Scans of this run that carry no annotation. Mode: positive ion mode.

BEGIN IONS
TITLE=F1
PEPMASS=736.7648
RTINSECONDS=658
184.1288 100
663.6544 32
607.5754 30
551.4984 24
185.1269 22
664.6551 16
665.6542 15
95.1142 15
164.0622 14
184.0911 14
196.2067 12
133.1257 11
401.9438 11
455.4716 11
510.7210 11
261.2601 11
551.5556 11
279.2694 10
END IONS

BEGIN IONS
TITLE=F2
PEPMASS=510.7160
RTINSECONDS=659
508.7363 100
510.7159 76
492.7030 17
493.7092 6
508.4767 6
508.2454 4
464.6593 4
508.1719 4
450.4784 4
431.5251 3
111.1505 3
402.4300 3
133.1279 3
506.1840 3
139.8678 3
330.6548 3
508.9933 3
234.0997 3
END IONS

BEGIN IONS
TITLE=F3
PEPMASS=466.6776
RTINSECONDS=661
466.6773 100
464.6549 8
450.6530 8
189.1482 6
451.6530 5
227.1023 5
133.1236 5
463.4409 4
464.3814 4
464.7000 4
460.5266 4
269.1241 3
462.7991 3
END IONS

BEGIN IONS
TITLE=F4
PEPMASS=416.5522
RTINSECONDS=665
281.3341 100
132.1417 98
163.0941 88
186.1150 88
95.1145 83
228.2037 79
217.2591 77
346.1768 76
406.8468 71
135.1617 70
375.4142 70
400.2929 70
333.3877 68
109.1334 67
218.2184 67
342.4178 67
414.0079 67
120.1196 64
END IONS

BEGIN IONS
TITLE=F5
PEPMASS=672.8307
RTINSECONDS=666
672.8271 100
670.7500 22
560.6648 17
237.2282 15
124.1264 11
415.4641 11
111.1275 11
111.1464 11
161.1798 11
135.0434 10
425.4227 10
193.1804 10
452.7476 10
121.1017 9
547.6035 9
601.6700 9
354.3724 9
584.7568 9
END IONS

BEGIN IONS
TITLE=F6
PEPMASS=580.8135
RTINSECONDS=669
492.7010 100
580.8176 58
493.7014 47
578.8390 42
510.7173 34
283.7993 29
577.7198 29
578.7658 28
494.7251 27
525.7159 27
520.7371 25
538.7589 25
511.7162 25
465.6714 24
136.1266 23
464.7165 23
539.7720 23
538.6703 21
END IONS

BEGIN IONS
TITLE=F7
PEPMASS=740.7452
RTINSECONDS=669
164.0554 100
599.6822 34
740.7466 33
466.6715 29
697.6918 28
739.0237 27
601.6973 26
244.7427 23
577.6987 23
597.6660 22
699.6985 22
361.3825 22
166.1492 20
193.2438 20
186.1333 20
121.0024 20
738.7182 20
411.4819 19
END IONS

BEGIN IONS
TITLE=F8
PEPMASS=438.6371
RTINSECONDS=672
324.3713 100
198.9828 92
212.2717 77
231.1961 74
163.1349 73
177.1694 70
98.1279 69
420.3023 69
233.1044 66
116.1398 59
330.3893 59
193.1786 58
365.8199 58
304.3558 57
111.1155 55
172.2164 55
237.1773 55
398.3032 53
END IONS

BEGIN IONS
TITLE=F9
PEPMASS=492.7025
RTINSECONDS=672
492.7039 100
490.6862 47
124.1269 30
111.1490 29
291.1423 24
478.6801 24
167.1588 21
445.3562 20
139.1618 17
97.1359 17
263.2350 17
341.9843 17
118.1214 17
140.1251 17
490.9879 16
137.1732 16
438.2607 15
374.3794 15
END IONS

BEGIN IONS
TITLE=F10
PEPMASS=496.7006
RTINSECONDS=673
496.7002 100
494.6871 82
494.7115 44
478.6816 10
479.6849 5
181.1454 3
289.2905 3
494.7956 3
186.1809 3
256.1205 3
276.9972 3
130.1637 3
443.9656 3
476.6504 3
124.1252 3
89.0231 3
186.0290 3
247.2611 3
END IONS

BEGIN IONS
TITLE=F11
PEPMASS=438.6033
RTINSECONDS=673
97.1342 100
135.0536 98
123.1556 95
132.1422 86
322.1346 77
121.1420 75
230.2304 74
144.1786 69
177.1302 69
402.2500 69
345.0657 68
111.1284 63
END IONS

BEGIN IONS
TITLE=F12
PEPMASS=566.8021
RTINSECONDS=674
520.7418 100
566.7997 81
511.7260 72
564.8220 67
510.7222 66
521.7476 43
492.6961 35
149.0656 33
478.7180 31
217.2607 28
522.7340 28
464.6693 26
189.1309 25
217.8413 25
548.6771 24
524.6038 24
89.9051 24
438.6877 23
END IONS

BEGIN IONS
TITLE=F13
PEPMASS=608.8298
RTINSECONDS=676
520.7197 100
521.7228 76
608.8253 70
606.8516 62
297.3387 42
538.7285 41
233.2911 40
250.3158 39
281.2116 37
554.7297 37
492.6831 35
606.7575 35
188.1737 34
299.1343 34
481.6709 34
283.3527 34
449.5031 33
554.8109 33
END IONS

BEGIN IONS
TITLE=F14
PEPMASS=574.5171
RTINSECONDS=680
574.5165 100
572.5476 20
256.2632 19
285.2052 15
315.7726 14
478.5740 14
294.2455 13
110.1071 13
169.1924 13
349.2839 13
120.0783 13
221.2214 12
347.3363 12
195.0991 12
493.5482 12
572.6136 12
291.2661 12
527.5115 12
END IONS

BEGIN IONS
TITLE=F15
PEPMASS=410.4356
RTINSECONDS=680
158.1522 100
59.0890 79
298.3514 69
241.1893 67
119.0806 65
280.3018 64
410.4308 63
296.3291 60
329.2117 59
154.1556 58
160.1986 56
254.2817 55
172.1658 54
183.1707 54
270.2728 54
133.0989 53
185.0614 52
351.1700 52
END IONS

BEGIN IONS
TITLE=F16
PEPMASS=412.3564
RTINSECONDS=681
412.3572 100
158.1531 30
410.4401 28
214.1304 14
252.2730 12
149.1335 12
159.1663 11
293.1997 11
111.0770 10
137.0564 10
124.0953 10
410.2252 10
357.2380 10
208.2061 9
228.2328 9
268.2961 9
343.1886 9
396.2234 9
END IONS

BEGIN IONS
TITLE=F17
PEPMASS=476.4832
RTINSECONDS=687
476.4843 100
474.4903 14
473.4953 11
124.0903 11
219.1571 10
124.0601 10
346.8444 10
95.0584 9
151.0839 9
464.3109 9
321.2969 8
333.2823 8
474.6692 8
289.1773 8
413.2671 8
151.1474 8
473.3207 8
113.0975 7
END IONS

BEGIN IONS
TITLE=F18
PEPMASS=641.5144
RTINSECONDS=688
641.5167 100
264.2655 57
283.2671 31
265.2672 25
574.5157 19
282.3122 19
520.5748 17
582.6293 17
282.2787 15
216.9293 13
137.0520 12
166.0941 12
156.0795 12
220.1883 12
252.2683 12
253.2767 12
324.3256 12
638.6624 12
END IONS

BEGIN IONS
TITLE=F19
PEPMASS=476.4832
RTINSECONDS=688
476.4813 100
473.4897 10
124.0933 8
256.3010 8
256.2627 7
362.0828 7
111.0877 6
225.0313 6
331.2244 6
322.3454 6
432.7797 6
264.1969 5
307.2204 5
242.2870 5
287.1191 5
252.2261 5
195.0967 5
377.2316 5
END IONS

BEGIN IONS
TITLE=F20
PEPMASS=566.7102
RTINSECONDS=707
566.7089 100
452.5539 71
283.3252 67
111.1066 61
256.3050 56
118.1052 56
520.6613 56
149.0457 55
264.3090 53
300.3335 51
311.3398 46
240.3042 45
226.2882 43
282.1850 42
564.7128 41
563.6230 41
115.1085 39
254.7329 38
END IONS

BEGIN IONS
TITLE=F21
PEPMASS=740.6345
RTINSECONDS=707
452.5503 100
453.5537 56
164.0344 37
598.5845 16
149.0032 12
203.2112 12
308.3793 12
120.9841 12
184.0985 11
202.1414 10
286.2738 10
289.1771 10
600.5842 10
172.1766 9
597.5654 9
193.0380 9
580.7194 9
615.6197 9
END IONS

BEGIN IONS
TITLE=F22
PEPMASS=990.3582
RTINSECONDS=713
538.7510 100
539.7524 42
466.6700 23
482.6722 17
540.7554 16
132.1407 14
536.7629 13
480.6859 13
467.6781 12
483.6888 9
537.7697 8
534.7198 7
134.0275 7
536.6457 6
133.0282 6
538.6993 6
782.8048 6
484.6884 6
END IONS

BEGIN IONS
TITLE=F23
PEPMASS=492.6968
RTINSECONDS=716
492.6984 100
265.1908 4
127.1473 4
328.8809 4
490.5865 4
176.1345 4
284.2605 4
128.1446 4
124.1204 3
490.6714 3
289.2226 3
378.9673 3
453.7231 3
265.1617 3
489.6578 3
419.0194 3
343.2837 3
170.1858 3
END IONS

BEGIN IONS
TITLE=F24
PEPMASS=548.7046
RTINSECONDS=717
508.6927 100
546.6930 83
492.6960 81
545.7274 73
464.6535 59
534.7167 50
369.2733 50
548.6991 49
545.5326 48
546.7531 47
388.3283 37
91.0061 35
257.3022 34
217.2339 31
263.8748 31
482.6836 30
211.1732 29
503.3770 29
END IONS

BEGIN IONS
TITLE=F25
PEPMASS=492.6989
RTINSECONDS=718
492.6981 100
490.6700 10
166.1465 5
97.1079 5
307.2638 4
485.1650 4
124.1217 4
206.1798 4
264.1858 3
319.3368 3
487.3877 3
447.4819 3
377.4182 3
413.9493 3
417.8496 3
489.5055 3
179.1612 2
END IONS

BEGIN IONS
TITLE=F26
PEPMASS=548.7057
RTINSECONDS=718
492.6977 100
508.7034 78
464.6599 70
520.7368 63
277.3091 60
493.6979 60
307.2847 59
546.7372 59
534.7234 57
546.7674 52
545.7483 49
104.0938 48
509.6113 45
466.6596 44
216.1986 43
545.5530 43
140.1477 41
149.0639 41
END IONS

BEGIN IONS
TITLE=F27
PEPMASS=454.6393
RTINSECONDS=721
114.8451 100
181.1423 100
221.7425 84
123.1367 79
336.8896 77
429.8487 74
436.7057 74
420.5063 73
124.1536 72
262.9933 70
101.0902 69
236.0093 69
329.1115 69
313.1238 67
261.1492 64
185.0348 63
239.1594 63
153.1755 62
END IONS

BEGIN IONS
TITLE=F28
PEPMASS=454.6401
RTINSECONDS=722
452.6629 100
333.2951 59
167.1620 54
339.8310 49
175.0489 48
305.1310 46
351.3617 46
395.3662 46
452.4936 46
414.1963 44
170.1518 43
228.8993 43
148.0791 42
385.3892 42
436.8527 42
317.0243 41
253.8035 40
118.1218 38
END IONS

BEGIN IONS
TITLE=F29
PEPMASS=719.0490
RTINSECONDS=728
577.7072 100
719.0551 60
578.7134 29
145.1851 18
467.7114 16
400.3921 15
240.1638 15
716.8560 14
97.1298 14
520.6786 14
575.6910 13
124.1291 13
184.1358 13
166.1608 13
531.6874 13
454.4430 13
123.1542 12
403.4531 12
END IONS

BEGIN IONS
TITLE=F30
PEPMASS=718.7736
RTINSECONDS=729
577.7062 100
578.7167 40
212.1484 18
314.3800 18
199.2336 18
161.0677 17
313.3770 17
362.4204 17
150.1187 16
208.1769 16
135.1661 16
138.1439 16
209.2338 16
277.2832 16
482.6960 15
135.1461 15
116.1078 15
124.1316 15
END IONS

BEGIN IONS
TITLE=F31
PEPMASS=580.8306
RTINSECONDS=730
492.7126 100
562.7769 72
563.7813 61
493.7168 52
213.1779 37
422.6947 32
578.8544 32
580.8264 32
322.3938 30
154.1447 29
492.7552 29
521.7808 29
538.7860 29
521.4381 28
313.2568 28
478.6852 28
137.1783 27
559.7900 27
END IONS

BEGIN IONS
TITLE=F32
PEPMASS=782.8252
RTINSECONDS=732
184.1363 100
721.7120 37
780.8026 26
482.6924 26
597.6799 23
782.8330 23
124.1252 20
185.1371 20
600.6904 18
147.0281 17
781.0847 17
599.6996 15
171.9828 15
273.3131 15
723.7292 13
135.0446 13
125.0439 13
575.7021 12
END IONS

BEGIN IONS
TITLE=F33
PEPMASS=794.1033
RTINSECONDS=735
508.7111 100
509.7141 36
482.6894 14
510.7199 10
205.1772 8
591.6846 8
68.9000 8
480.7154 7
467.7237 7
285.3017 7
289.3185 6
177.1779 6
265.2499 6
347.9539 6
184.1325 6
539.7725 6
606.7497 6
245.2775 6
END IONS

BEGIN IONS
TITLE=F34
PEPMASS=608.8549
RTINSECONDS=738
520.7432 100
608.8576 79
509.7140 76
606.8832 54
492.6939 44
482.6814 42
554.7505 42
606.8217 40
508.7001 38
125.1097 37
313.3774 36
606.7354 36
591.8165 34
256.8100 31
493.6992 31
511.7336 31
348.4178 30
480.7060 30
END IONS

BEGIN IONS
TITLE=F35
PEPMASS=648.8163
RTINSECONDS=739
520.7324 100
645.7375 86
300.3694 76
485.2624 68
139.1279 67
137.1481 62
145.1160 52
646.8206 52
220.8493 46
539.7511 45
170.1437 45
211.2699 44
124.1231 42
121.1335 40
144.1596 40
482.6950 40
251.1173 39
102.0967 38
END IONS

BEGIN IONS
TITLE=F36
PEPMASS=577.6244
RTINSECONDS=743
256.3099 100
536.6793 95
284.3427 91
537.6932 81
161.0304 72
121.1255 68
575.6877 65
213.2641 64
151.1737 63
176.1471 62
463.0260 61
577.6259 61
308.3130 56
244.9168 55
310.2813 54
124.1104 53
332.6691 53
401.3347 53
END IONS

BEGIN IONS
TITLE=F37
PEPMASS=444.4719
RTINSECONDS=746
444.4725 100
158.1590 6
133.0902 6
288.0324 6
171.1434 5
124.0954 5
360.3799 5
276.2827 5
95.0927 5
125.9200 5
285.1182 5
353.2047 4
386.7434 4
140.0893 4
361.3315 4
187.1399 4
333.1995 4
234.1560 4
END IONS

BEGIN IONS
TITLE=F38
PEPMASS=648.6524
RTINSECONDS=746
264.2781 100
282.2897 21
265.2819 20
252.2772 12
646.6450 10
282.3306 9
283.2932 9
349.3541 7
133.0856 7
283.3289 6
111.0957 5
284.3075 5
250.2529 5
284.3468 4
122.1104 4
284.2831 4
203.0373 4
138.0989 4
END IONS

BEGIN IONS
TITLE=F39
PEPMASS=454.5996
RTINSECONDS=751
202.2574 100
228.2897 82
290.1889 77
256.3208 68
414.7017 68
395.0267 66
140.8436 65
150.0075 64
437.6660 58
254.3037 52
312.9985 51
301.1718 47
351.2001 43
END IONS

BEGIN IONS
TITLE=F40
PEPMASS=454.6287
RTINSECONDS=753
97.1319 100
117.9093 95
124.1264 87
177.1391 82
113.1487 77
323.3161 72
112.9543 69
125.1207 69
164.0799 68
185.0442 67
73.0826 65
126.1681 63
230.2097 63
229.1762 61
364.9873 61
172.1240 60
450.9044 59
END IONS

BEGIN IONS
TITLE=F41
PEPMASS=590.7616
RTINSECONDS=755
590.7614 100
510.7213 35
124.1274 29
123.1305 19
135.0146 17
267.2103 15
521.7611 15
409.4229 15
159.0182 15
169.2122 14
466.6556 14
216.9947 13
249.2613 13
283.3551 13
429.3840 13
587.5835 12
376.2363 12
482.6965 12
END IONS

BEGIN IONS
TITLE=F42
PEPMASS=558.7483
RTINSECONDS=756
558.7468 100
556.7645 32
555.7577 24
213.1829 16
161.1477 16
310.3077 14
166.1527 14
271.2054 14
279.2430 13
181.1425 13
317.2418 13
320.3727 12
537.7537 12
255.1265 12
311.1803 12
123.1206 12
501.5792 11
217.8116 11
END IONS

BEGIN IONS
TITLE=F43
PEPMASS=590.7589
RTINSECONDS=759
590.7584 100
588.7418 31
135.0560 17
124.1294 15
307.2928 14
111.1303 13
125.1237 13
251.2706 13
113.0858 13
280.3506 13
419.4430 12
497.6010 11
351.2928 11
490.7023 11
576.8084 10
588.8007 10
531.7482 10
482.7085 9
END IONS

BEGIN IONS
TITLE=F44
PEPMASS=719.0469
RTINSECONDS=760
719.0481 100
577.7045 71
480.7023 33
578.7122 31
494.7225 26
717.0328 21
184.1314 20
508.6978 19
575.6946 19
716.9030 19
522.7834 19
481.7155 17
495.7270 17
511.7155 17
483.7083 16
543.1107 16
591.7139 15
153.1780 15
END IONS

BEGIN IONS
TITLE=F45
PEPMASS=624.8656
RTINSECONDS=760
492.7119 100
520.7500 73
494.7279 72
624.8686 68
493.7119 62
510.7293 58
204.7792 50
606.8394 50
622.2405 50
352.3798 49
95.1122 48
110.1406 45
357.3271 45
604.7955 44
342.3534 42
395.3348 41
211.2708 40
582.6788 40
END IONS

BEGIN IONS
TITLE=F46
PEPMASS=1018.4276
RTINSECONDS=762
482.6844 100
480.7017 57
483.6864 29
481.7069 21
494.7263 11
484.6908 7
882.0370 5
508.7423 5
124.1258 4
508.7067 4
884.0273 4
495.7319 4
511.7244 4
482.7787 4
510.7292 4
522.7767 4
292.7347 4
314.8985 4
END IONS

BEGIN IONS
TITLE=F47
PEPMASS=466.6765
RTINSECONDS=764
466.6765 100
224.1522 4
124.1273 4
441.7166 4
451.6593 4
465.1035 4
208.1579 4
317.0328 3
193.2029 3
306.2760 3
464.4307 3
464.6635 3
118.1210 3
462.3892 3
137.1263 3
167.1480 3
407.3036 3
END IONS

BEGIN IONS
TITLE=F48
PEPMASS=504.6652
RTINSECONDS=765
504.6631 100
502.6580 7
124.1241 6
477.6909 5
282.3062 5
422.9801 4
461.3348 4
490.9782 4
123.1640 4
434.4978 4
140.1801 4
161.1840 4
432.4241 4
337.0867 4
501.4295 4
490.6920 3
493.2186 3
499.3882 3
END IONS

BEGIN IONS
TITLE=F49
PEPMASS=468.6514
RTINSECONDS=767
466.6697 100
317.8286 7
314.3894 7
111.1513 6
450.7053 6
463.1865 6
121.1373 6
172.1221 5
254.2733 5
151.8936 5
233.2279 5
390.1570 5
384.4682 5
355.0457 5
333.2880 5
172.2238 4
421.4288 4
464.2611 4
END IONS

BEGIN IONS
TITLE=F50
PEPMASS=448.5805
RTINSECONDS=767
111.1492 100
163.1473 96
133.1264 87
361.9378 82
446.4009 78
224.2739 70
124.1336 69
215.2414 66
300.2510 58
166.1472 57
252.3085 53
279.2793 53
403.2449 53
383.2568 52
111.1261 48
376.4375 48
291.3306 43
165.1723 37
END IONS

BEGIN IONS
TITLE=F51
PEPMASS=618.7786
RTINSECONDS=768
618.7756 100
616.7664 62
124.1225 37
149.0622 34
162.1737 29
262.3281 29
334.6759 25
313.3751 25
496.5940 25
211.0127 24
336.3911 24
349.3188 24
438.4654 24
583.8172 23
615.8154 23
616.8218 23
137.1731 22
518.7297 22
END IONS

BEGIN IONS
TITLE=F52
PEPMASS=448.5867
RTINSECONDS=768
137.1813 100
124.1226 88
121.1382 84
175.0809 77
227.1672 77
149.0247 74
123.1135 73
187.1294 73
309.3646 71
407.2049 71
121.0246 70
378.4570 70
145.1358 69
249.2568 66
105.1020 65
165.1661 65
221.1784 64
166.1513 62
END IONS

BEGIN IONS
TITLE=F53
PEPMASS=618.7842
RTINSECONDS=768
618.7848 100
616.7485 49
520.7308 44
444.0192 29
295.3613 28
571.7847 28
140.1192 28
616.7853 28
133.1046 27
334.3480 25
480.7816 25
601.8091 25
184.1283 25
125.1098 22
352.4276 22
135.0416 22
511.7126 22
347.4035 21
END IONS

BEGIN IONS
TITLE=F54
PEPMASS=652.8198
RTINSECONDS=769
537.7416 100
616.7859 94
536.7426 84
538.7646 82
346.8664 80
348.6868 79
367.4422 74
133.1092 70
174.1562 65
283.3364 65
181.1193 59
172.1262 56
484.6823 56
364.4074 54
298.2555 53
649.9471 53
495.7127 51
522.7493 51
END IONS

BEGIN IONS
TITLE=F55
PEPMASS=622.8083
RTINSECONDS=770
619.7966 100
604.8060 91
492.7007 84
522.7690 59
534.7233 59
538.1721 58
149.0240 54
520.7487 51
554.5571 51
620.7913 51
265.9523 49
283.0253 49
620.8970 48
267.1728 47
511.7284 46
178.1743 45
620.7462 45
141.1440 43
END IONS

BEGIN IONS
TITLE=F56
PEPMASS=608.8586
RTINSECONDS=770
520.7449 100
538.7609 83
521.7451 80
492.7011 80
492.7409 65
590.8046 60
493.7028 57
522.7646 50
305.2522 48
195.1516 45
482.6855 43
605.7579 43
183.8850 42
127.1220 38
506.7352 38
325.2107 37
195.1238 36
215.1347 36
END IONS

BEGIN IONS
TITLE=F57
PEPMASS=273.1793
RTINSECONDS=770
230.2084 100
232.2116 20
189.1707 18
231.1924 16
107.1081 12
148.1308 12
149.1187 10
183.1498 10
161.1508 9
172.1439 9
179.1070 9
230.1460 9
190.1543 9
230.2546 9
148.1589 8
187.1833 8
214.1738 7
226.2269 7
END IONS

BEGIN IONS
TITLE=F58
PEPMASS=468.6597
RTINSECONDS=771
466.6780 100
468.6593 93
466.7422 13
193.0739 7
465.9763 7
403.3987 7
416.0707 7
275.1767 6
361.3133 5
184.1409 5
272.0690 5
466.5322 5
70.0505 5
380.9324 5
150.1788 5
426.4718 5
436.6854 5
113.1260 5
END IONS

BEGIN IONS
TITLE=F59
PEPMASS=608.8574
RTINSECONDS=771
492.7082 100
521.7515 73
482.6915 67
494.7243 65
520.7505 63
590.8114 63
522.7513 59
538.7621 54
111.1282 46
343.3244 44
606.8497 42
96.1023 41
108.0068 41
290.3393 38
606.4428 38
274.2211 36
283.0917 35
315.1117 35
END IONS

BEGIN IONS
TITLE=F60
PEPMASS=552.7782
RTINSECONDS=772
464.6613 100
550.7980 87
492.6991 47
520.7414 29
494.7313 26
465.6623 25
493.7109 19
466.7103 19
552.7783 19
195.1762 15
237.2419 14
492.7632 14
482.6834 14
506.7143 14
517.6758 13
420.4903 13
399.3996 13
466.6817 13
END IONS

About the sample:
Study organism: Pseudomonas aeruginosa group
Mass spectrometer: maXis
Material: sputum culture in artificial CF medium
Setting: pH 85
Data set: WinCF pH Experiments
